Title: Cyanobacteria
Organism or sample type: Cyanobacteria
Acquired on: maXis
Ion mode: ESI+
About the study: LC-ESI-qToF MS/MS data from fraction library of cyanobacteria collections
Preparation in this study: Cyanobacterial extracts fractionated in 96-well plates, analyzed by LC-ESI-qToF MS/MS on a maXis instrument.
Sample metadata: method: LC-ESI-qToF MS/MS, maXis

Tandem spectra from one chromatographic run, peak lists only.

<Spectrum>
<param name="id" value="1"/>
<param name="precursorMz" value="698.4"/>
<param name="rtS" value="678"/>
<data>
<p MZ="107.9" y="12.0"/>
<p MZ="111.1" y="12.0"/>
<p MZ="159.0" y="13.1"/>
<p MZ="205.1" y="13.4"/>
<p MZ="227.0" y="84.0"/>
<p MZ="228.0" y="9.9"/>
<p MZ="229.0" y="13.9"/>
<p MZ="295.0" y="10.7"/>
<p MZ="311.3" y="11.5"/>
<p MZ="312.3" y="12.3"/>
<p MZ="323.0" y="13.9"/>
<p MZ="362.9" y="48.2"/>
<p MZ="365.0" y="12.6"/>
<p MZ="399.4" y="11.8"/>
<p MZ="430.9" y="100.0"/>
<p MZ="490.8" y="13.1"/>
<p MZ="493.9" y="11.8"/>
<p MZ="494.9" y="10.2"/>
<p MZ="495.2" y="10.5"/>
<p MZ="498.9" y="12.6"/>
<p MZ="504.5" y="11.3"/>
<p MZ="535.8" y="10.2"/>
<p MZ="556.9" y="13.9"/>
<p MZ="566.9" y="35.9"/>
<p MZ="597.7" y="13.9"/>
<p MZ="602.5" y="10.5"/>
<p MZ="634.9" y="20.7"/>
<p MZ="635.9" y="11.0"/>
<p MZ="639.3" y="12.6"/>
<p MZ="663.4" y="11.3"/>
<p MZ="694.4" y="10.2"/>
<p MZ="695.7" y="10.2"/>
<p MZ="696.0" y="23.0"/>
<p MZ="696.6" y="17.8"/>
<p MZ="696.8" y="11.0"/>
<p MZ="698.5" y="97.1"/>
</data>
</Spectrum>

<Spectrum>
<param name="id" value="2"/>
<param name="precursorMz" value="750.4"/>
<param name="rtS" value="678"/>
<data>
<p MZ="159.0" y="8.5"/>
<p MZ="193.0" y="5.3"/>
<p MZ="223.0" y="6.2"/>
<p MZ="227.0" y="17.7"/>
<p MZ="228.0" y="5.6"/>
<p MZ="239.3" y="4.6"/>
<p MZ="242.9" y="4.9"/>
<p MZ="243.9" y="7.0"/>
<p MZ="256.2" y="4.6"/>
<p MZ="362.9" y="6.0"/>
<p MZ="402.1" y="4.9"/>
<p MZ="456.8" y="5.0"/>
<p MZ="468.4" y="5.5"/>
<p MZ="566.9" y="5.7"/>
<p MZ="576.7" y="4.7"/>
<p MZ="642.2" y="5.2"/>
<p MZ="650.3" y="6.5"/>
<p MZ="653.3" y="6.2"/>
<p MZ="655.3" y="5.0"/>
<p MZ="669.5" y="5.1"/>
<p MZ="680.4" y="5.1"/>
<p MZ="693.3" y="7.3"/>
<p MZ="693.8" y="5.5"/>
<p MZ="694.4" y="7.1"/>
<p MZ="705.0" y="4.7"/>
<p MZ="707.0" y="5.2"/>
<p MZ="708.0" y="4.6"/>
<p MZ="709.4" y="100.0"/>
<p MZ="710.4" y="34.4"/>
<p MZ="711.4" y="40.6"/>
<p MZ="712.4" y="31.4"/>
<p MZ="746.8" y="11.5"/>
<p MZ="747.9" y="22.8"/>
<p MZ="748.4" y="5.8"/>
<p MZ="750.4" y="4.6"/>
<p MZ="750.5" y="8.8"/>
</data>
</Spectrum>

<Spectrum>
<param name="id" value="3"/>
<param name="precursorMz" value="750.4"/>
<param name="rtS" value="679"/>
<data>
<p MZ="129.0" y="4.3"/>
<p MZ="159.0" y="4.3"/>
<p MZ="175.1" y="4.9"/>
<p MZ="179.1" y="4.4"/>
<p MZ="226.9" y="10.5"/>
<p MZ="236.1" y="4.5"/>
<p MZ="250.9" y="4.9"/>
<p MZ="270.3" y="6.3"/>
<p MZ="271.0" y="4.3"/>
<p MZ="320.9" y="4.2"/>
<p MZ="343.1" y="4.4"/>
<p MZ="363.9" y="4.4"/>
<p MZ="430.9" y="7.9"/>
<p MZ="443.9" y="7.6"/>
<p MZ="448.9" y="4.5"/>
<p MZ="487.2" y="4.6"/>
<p MZ="494.6" y="5.9"/>
<p MZ="597.2" y="4.1"/>
<p MZ="634.9" y="5.3"/>
<p MZ="693.3" y="8.1"/>
<p MZ="707.3" y="4.2"/>
<p MZ="709.4" y="100.0"/>
<p MZ="709.7" y="4.9"/>
<p MZ="710.2" y="5.1"/>
<p MZ="710.4" y="28.8"/>
<p MZ="710.7" y="5.0"/>
<p MZ="711.4" y="51.3"/>
<p MZ="712.4" y="8.6"/>
<p MZ="713.5" y="6.4"/>
<p MZ="746.8" y="18.3"/>
<p MZ="747.8" y="14.4"/>
<p MZ="748.7" y="6.6"/>
<p MZ="748.9" y="4.2"/>
<p MZ="750.3" y="4.5"/>
<p MZ="750.4" y="11.7"/>
<p MZ="750.5" y="7.6"/>
</data>
</Spectrum>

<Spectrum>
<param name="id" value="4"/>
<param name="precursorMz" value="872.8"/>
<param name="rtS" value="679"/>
<data>
<p MZ="118.7" y="10.9"/>
<p MZ="159.0" y="29.6"/>
<p MZ="206.6" y="11.5"/>
<p MZ="211.2" y="12.2"/>
<p MZ="227.0" y="100.0"/>
<p MZ="269.2" y="9.5"/>
<p MZ="313.2" y="8.3"/>
<p MZ="330.3" y="12.0"/>
<p MZ="336.9" y="8.3"/>
<p MZ="362.9" y="18.9"/>
<p MZ="364.9" y="10.6"/>
<p MZ="378.2" y="12.2"/>
<p MZ="430.9" y="47.3"/>
<p MZ="498.9" y="25.2"/>
<p MZ="517.5" y="8.3"/>
<p MZ="566.9" y="12.9"/>
<p MZ="568.9" y="8.1"/>
<p MZ="598.8" y="9.2"/>
<p MZ="600.9" y="9.2"/>
<p MZ="625.1" y="8.5"/>
<p MZ="626.8" y="16.6"/>
<p MZ="702.9" y="11.3"/>
<p MZ="714.8" y="9.7"/>
<p MZ="770.9" y="13.6"/>
<p MZ="774.9" y="8.5"/>
<p MZ="800.1" y="11.5"/>
<p MZ="805.7" y="8.8"/>
<p MZ="832.3" y="8.1"/>
<p MZ="834.7" y="9.2"/>
<p MZ="835.4" y="8.3"/>
<p MZ="848.2" y="10.2"/>
<p MZ="867.8" y="8.3"/>
<p MZ="868.6" y="9.2"/>
<p MZ="869.7" y="12.2"/>
<p MZ="870.7" y="8.8"/>
<p MZ="873.1" y="8.3"/>
</data>
</Spectrum>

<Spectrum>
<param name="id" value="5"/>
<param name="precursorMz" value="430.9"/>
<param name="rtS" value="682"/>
<data>
<p MZ="117.2" y="6.3"/>
<p MZ="128.6" y="5.9"/>
<p MZ="147.1" y="9.5"/>
<p MZ="159.0" y="30.2"/>
<p MZ="176.1" y="5.4"/>
<p MZ="184.9" y="6.4"/>
<p MZ="227.0" y="100.0"/>
<p MZ="227.0" y="8.1"/>
<p MZ="228.0" y="8.1"/>
<p MZ="229.0" y="8.3"/>
<p MZ="230.0" y="8.0"/>
<p MZ="231.0" y="7.5"/>
<p MZ="252.9" y="8.0"/>
<p MZ="294.9" y="7.5"/>
<p MZ="310.0" y="5.9"/>
<p MZ="320.9" y="5.3"/>
<p MZ="428.3" y="5.1"/>
<p MZ="429.3" y="5.6"/>
<p MZ="429.3" y="10.0"/>
<p MZ="430.8" y="6.8"/>
<p MZ="431.3" y="6.8"/>
<p MZ="431.3" y="13.0"/>
</data>
</Spectrum>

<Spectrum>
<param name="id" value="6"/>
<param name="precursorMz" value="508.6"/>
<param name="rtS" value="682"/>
<data>
<p MZ="94.1" y="5.6"/>
<p MZ="158.2" y="6.3"/>
<p MZ="159.0" y="6.9"/>
<p MZ="184.9" y="5.7"/>
<p MZ="189.9" y="5.4"/>
<p MZ="216.9" y="4.5"/>
<p MZ="226.9" y="12.4"/>
<p MZ="233.8" y="4.5"/>
<p MZ="240.3" y="5.6"/>
<p MZ="256.3" y="6.5"/>
<p MZ="256.3" y="4.0"/>
<p MZ="268.3" y="5.3"/>
<p MZ="271.3" y="5.4"/>
<p MZ="271.3" y="5.1"/>
<p MZ="305.0" y="5.7"/>
<p MZ="318.8" y="4.3"/>
<p MZ="329.2" y="5.6"/>
<p MZ="343.2" y="5.3"/>
<p MZ="358.2" y="5.2"/>
<p MZ="361.3" y="5.2"/>
<p MZ="371.2" y="8.4"/>
<p MZ="372.2" y="4.9"/>
<p MZ="385.2" y="5.6"/>
<p MZ="422.6" y="6.6"/>
<p MZ="437.2" y="5.6"/>
<p MZ="439.1" y="4.3"/>
<p MZ="442.3" y="8.3"/>
<p MZ="450.5" y="5.1"/>
<p MZ="481.8" y="4.9"/>
<p MZ="490.5" y="6.0"/>
<p MZ="493.6" y="4.8"/>
<p MZ="505.5" y="10.4"/>
<p MZ="506.5" y="12.2"/>
<p MZ="506.6" y="12.3"/>
<p MZ="508.6" y="100.0"/>
<p MZ="508.6" y="11.4"/>
</data>
</Spectrum>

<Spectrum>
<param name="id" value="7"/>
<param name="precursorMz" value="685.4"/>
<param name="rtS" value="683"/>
<data>
<p MZ="150.1" y="8.5"/>
<p MZ="159.0" y="9.3"/>
<p MZ="173.1" y="7.7"/>
<p MZ="185.1" y="9.3"/>
<p MZ="185.6" y="11.1"/>
<p MZ="211.1" y="9.5"/>
<p MZ="213.1" y="8.3"/>
<p MZ="214.2" y="12.5"/>
<p MZ="227.0" y="23.4"/>
<p MZ="272.1" y="12.1"/>
<p MZ="275.0" y="9.3"/>
<p MZ="298.3" y="9.7"/>
<p MZ="313.2" y="11.7"/>
<p MZ="320.9" y="8.9"/>
<p MZ="324.3" y="7.7"/>
<p MZ="343.2" y="8.3"/>
<p MZ="354.4" y="8.3"/>
<p MZ="362.9" y="14.3"/>
<p MZ="369.8" y="8.5"/>
<p MZ="403.1" y="11.9"/>
<p MZ="414.9" y="8.3"/>
<p MZ="430.9" y="8.3"/>
<p MZ="431.0" y="9.7"/>
<p MZ="437.2" y="8.5"/>
<p MZ="447.9" y="8.9"/>
<p MZ="460.4" y="9.7"/>
<p MZ="465.2" y="9.7"/>
<p MZ="487.3" y="7.9"/>
<p MZ="606.6" y="8.7"/>
<p MZ="642.4" y="10.9"/>
<p MZ="681.4" y="10.1"/>
<p MZ="683.3" y="9.1"/>
<p MZ="683.4" y="26.5"/>
<p MZ="683.6" y="8.1"/>
<p MZ="685.4" y="100.0"/>
<p MZ="685.5" y="12.1"/>
</data>
</Spectrum>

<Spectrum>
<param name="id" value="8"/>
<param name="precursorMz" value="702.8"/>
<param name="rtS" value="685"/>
<data>
<p MZ="152.9" y="8.6"/>
<p MZ="159.0" y="42.3"/>
<p MZ="164.9" y="7.8"/>
<p MZ="221.1" y="6.4"/>
<p MZ="227.0" y="79.7"/>
<p MZ="227.0" y="7.3"/>
<p MZ="228.0" y="11.5"/>
<p MZ="230.9" y="9.0"/>
<p MZ="294.9" y="6.4"/>
<p MZ="362.9" y="60.4"/>
<p MZ="368.9" y="6.4"/>
<p MZ="430.9" y="100.0"/>
<p MZ="431.9" y="12.2"/>
<p MZ="439.2" y="6.8"/>
<p MZ="486.5" y="7.5"/>
<p MZ="488.3" y="6.8"/>
<p MZ="494.6" y="7.5"/>
<p MZ="498.9" y="44.2"/>
<p MZ="500.9" y="8.2"/>
<p MZ="566.9" y="19.0"/>
<p MZ="567.9" y="6.5"/>
<p MZ="570.9" y="9.2"/>
<p MZ="571.0" y="7.2"/>
<p MZ="583.8" y="7.5"/>
<p MZ="618.5" y="6.7"/>
<p MZ="619.3" y="9.2"/>
<p MZ="669.5" y="6.7"/>
<p MZ="698.5" y="12.1"/>
<p MZ="698.7" y="7.1"/>
<p MZ="699.0" y="44.2"/>
<p MZ="699.5" y="33.6"/>
<p MZ="699.7" y="7.3"/>
<p MZ="699.9" y="6.9"/>
<p MZ="700.0" y="39.8"/>
<p MZ="700.5" y="24.8"/>
<p MZ="701.0" y="13.3"/>
</data>
</Spectrum>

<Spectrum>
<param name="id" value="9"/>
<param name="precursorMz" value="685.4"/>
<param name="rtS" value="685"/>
<data>
<p MZ="125.3" y="12.1"/>
<p MZ="150.1" y="8.4"/>
<p MZ="155.1" y="13.8"/>
<p MZ="159.0" y="9.6"/>
<p MZ="173.2" y="10.7"/>
<p MZ="185.1" y="12.3"/>
<p MZ="193.3" y="8.4"/>
<p MZ="214.2" y="10.0"/>
<p MZ="214.7" y="8.2"/>
<p MZ="215.6" y="7.5"/>
<p MZ="227.0" y="41.2"/>
<p MZ="234.2" y="8.2"/>
<p MZ="243.9" y="9.8"/>
<p MZ="286.0" y="8.2"/>
<p MZ="297.3" y="10.7"/>
<p MZ="298.3" y="7.5"/>
<p MZ="329.2" y="9.0"/>
<p MZ="336.9" y="11.1"/>
<p MZ="343.1" y="7.9"/>
<p MZ="362.9" y="10.0"/>
<p MZ="385.2" y="8.8"/>
<p MZ="418.1" y="7.9"/>
<p MZ="419.3" y="8.4"/>
<p MZ="430.9" y="16.7"/>
<p MZ="460.5" y="9.2"/>
<p MZ="496.5" y="8.8"/>
<p MZ="498.9" y="8.8"/>
<p MZ="519.4" y="7.7"/>
<p MZ="546.9" y="9.2"/>
<p MZ="553.4" y="8.6"/>
<p MZ="566.9" y="11.1"/>
<p MZ="635.7" y="9.6"/>
<p MZ="683.4" y="7.9"/>
<p MZ="683.4" y="19.3"/>
<p MZ="683.5" y="15.7"/>
<p MZ="685.4" y="100.0"/>
</data>
</Spectrum>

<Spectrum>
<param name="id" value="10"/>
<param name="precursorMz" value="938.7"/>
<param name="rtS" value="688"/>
<data>
<p MZ="67.1" y="8.6"/>
<p MZ="161.6" y="7.7"/>
<p MZ="167.5" y="8.1"/>
<p MZ="211.5" y="7.7"/>
<p MZ="216.9" y="8.8"/>
<p MZ="227.0" y="100.0"/>
<p MZ="294.9" y="9.6"/>
<p MZ="349.2" y="9.0"/>
<p MZ="353.1" y="10.9"/>
<p MZ="362.9" y="19.0"/>
<p MZ="363.9" y="8.3"/>
<p MZ="381.0" y="9.4"/>
<p MZ="392.9" y="8.6"/>
<p MZ="401.2" y="7.7"/>
<p MZ="401.9" y="8.6"/>
<p MZ="430.9" y="13.8"/>
<p MZ="434.9" y="9.4"/>
<p MZ="494.6" y="8.8"/>
<p MZ="498.9" y="29.2"/>
<p MZ="522.6" y="10.4"/>
<p MZ="531.0" y="10.4"/>
<p MZ="566.9" y="16.5"/>
<p MZ="591.0" y="10.6"/>
<p MZ="593.8" y="12.1"/>
<p MZ="634.9" y="23.6"/>
<p MZ="656.5" y="10.6"/>
<p MZ="659.3" y="7.9"/>
<p MZ="692.8" y="8.6"/>
<p MZ="702.9" y="10.4"/>
<p MZ="703.4" y="10.9"/>
<p MZ="730.8" y="8.8"/>
<p MZ="731.8" y="8.6"/>
<p MZ="770.8" y="16.5"/>
<p MZ="772.9" y="8.8"/>
<p MZ="802.8" y="9.2"/>
<p MZ="903.1" y="7.9"/>
</data>
</Spectrum>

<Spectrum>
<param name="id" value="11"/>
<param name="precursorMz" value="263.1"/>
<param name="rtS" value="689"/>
<data>
<p MZ="47.1" y="10.9"/>
<p MZ="48.1" y="7.5"/>
<p MZ="55.3" y="7.5"/>
<p MZ="86.5" y="10.2"/>
<p MZ="86.6" y="8.2"/>
<p MZ="93.9" y="7.6"/>
<p MZ="102.4" y="7.8"/>
<p MZ="122.1" y="9.7"/>
<p MZ="122.4" y="6.6"/>
<p MZ="147.5" y="7.6"/>
<p MZ="148.3" y="8.9"/>
<p MZ="165.0" y="8.0"/>
<p MZ="181.0" y="13.9"/>
<p MZ="201.8" y="6.4"/>
<p MZ="220.1" y="8.2"/>
<p MZ="229.8" y="9.2"/>
<p MZ="254.9" y="9.4"/>
<p MZ="261.0" y="8.7"/>
<p MZ="261.1" y="100.0"/>
<p MZ="263.1" y="7.3"/>
<p MZ="263.1" y="81.6"/>
<p MZ="263.2" y="22.9"/>
<p MZ="263.2" y="14.2"/>
</data>
</Spectrum>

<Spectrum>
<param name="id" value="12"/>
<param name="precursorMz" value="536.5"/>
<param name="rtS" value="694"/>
<data>
<p MZ="46.1" y="2.1"/>
<p MZ="100.1" y="2.2"/>
<p MZ="103.1" y="2.8"/>
<p MZ="133.0" y="2.2"/>
<p MZ="135.1" y="3.3"/>
<p MZ="167.0" y="2.1"/>
<p MZ="183.4" y="2.2"/>
<p MZ="184.2" y="2.7"/>
<p MZ="205.1" y="2.0"/>
<p MZ="226.9" y="5.0"/>
<p MZ="243.9" y="2.3"/>
<p MZ="254.3" y="2.1"/>
<p MZ="257.3" y="2.8"/>
<p MZ="265.0" y="2.5"/>
<p MZ="266.0" y="3.8"/>
<p MZ="284.3" y="13.3"/>
<p MZ="285.3" y="2.1"/>
<p MZ="294.9" y="4.4"/>
<p MZ="295.1" y="2.0"/>
<p MZ="313.3" y="2.2"/>
<p MZ="326.4" y="2.1"/>
<p MZ="327.4" y="2.2"/>
<p MZ="340.3" y="2.1"/>
<p MZ="343.2" y="2.4"/>
<p MZ="401.9" y="2.2"/>
<p MZ="419.2" y="2.1"/>
<p MZ="489.9" y="2.6"/>
<p MZ="495.6" y="2.1"/>
<p MZ="498.9" y="4.0"/>
<p MZ="523.3" y="2.7"/>
<p MZ="533.8" y="2.1"/>
<p MZ="534.3" y="2.7"/>
<p MZ="534.6" y="5.6"/>
<p MZ="534.8" y="2.7"/>
<p MZ="536.6" y="100.0"/>
<p MZ="536.8" y="2.4"/>
</data>
</Spectrum>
